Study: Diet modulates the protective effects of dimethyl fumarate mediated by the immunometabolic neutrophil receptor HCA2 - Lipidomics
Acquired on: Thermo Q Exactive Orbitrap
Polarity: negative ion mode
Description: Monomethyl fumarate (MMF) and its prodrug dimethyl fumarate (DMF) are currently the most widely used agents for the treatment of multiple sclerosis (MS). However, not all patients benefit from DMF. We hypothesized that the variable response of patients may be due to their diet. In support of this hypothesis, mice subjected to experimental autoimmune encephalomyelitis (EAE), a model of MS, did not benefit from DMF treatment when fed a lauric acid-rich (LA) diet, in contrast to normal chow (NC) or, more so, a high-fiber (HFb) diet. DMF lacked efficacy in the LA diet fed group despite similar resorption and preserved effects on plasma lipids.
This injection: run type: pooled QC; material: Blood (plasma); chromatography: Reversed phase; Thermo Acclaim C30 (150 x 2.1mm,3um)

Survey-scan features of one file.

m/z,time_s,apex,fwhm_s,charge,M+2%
593.589,1227,4.3e4,75,1,-
954.851,1230,8.5e4,16,1,-
876.802,1230,3.5e4,14,-,-
944.819,1230,3.2e4,22,-,-
742.876,1230,3.1e4,22,-,-
928.837,1233,2.5e5,22,1,-
728.862,1233,1.2e5,86,-,-
796.849,1233,1.0e5,22,-,-
716.844,1233,8.8e4,84,-,-
752.906,1233,7.5e4,86,-,-
793.868,1233,6.1e4,87,-,-
945.828,1233,5.9e4,16,1,-
1024.857,1233,5.1e4,16,-,-
848.866,1233,4.4e4,16,-,-
1136.787,1233,4.3e4,19,-,-
807.884,1233,4.1e4,94,-,-
730.860,1233,3.8e4,81,-,-
798.847,1233,3.7e4,16,-,-
755.881,1233,3.6e4,83,-,-
706.816,1233,3.6e4,81,-,-
700.914,1233,3.6e4,86,-,-
866.836,1233,3.4e4,16,-,-
891.857,1233,3.4e4,25,-,-
959.843,1233,3.1e4,16,-,-
824.822,1233,3.1e4,86,-,-
783.836,1233,3.0e4,16,-,-
820.895,1236,6.4e4,100,-,-
704.819,1236,5.8e4,83,-,-
772.806,1236,5.0e4,79,-,-
905.065,1236,4.8e4,16,-,-
595.861,1236,4.4e4,77,-,-
867.810,1236,3.0e4,14,-,-
740.849,1236,3.0e4,16,-,-
1121.923,1238,1.4e5,25,1,34
714.457,1238,1.3e5,22,1,-
769.090,1238,7.3e4,77,-,-
694.400,1238,6.3e4,22,-,-
428.070,1238,5.3e4,11,-,-
351.135,1238,5.1e4,67,-,-
770.520,1238,5.0e4,22,1,-
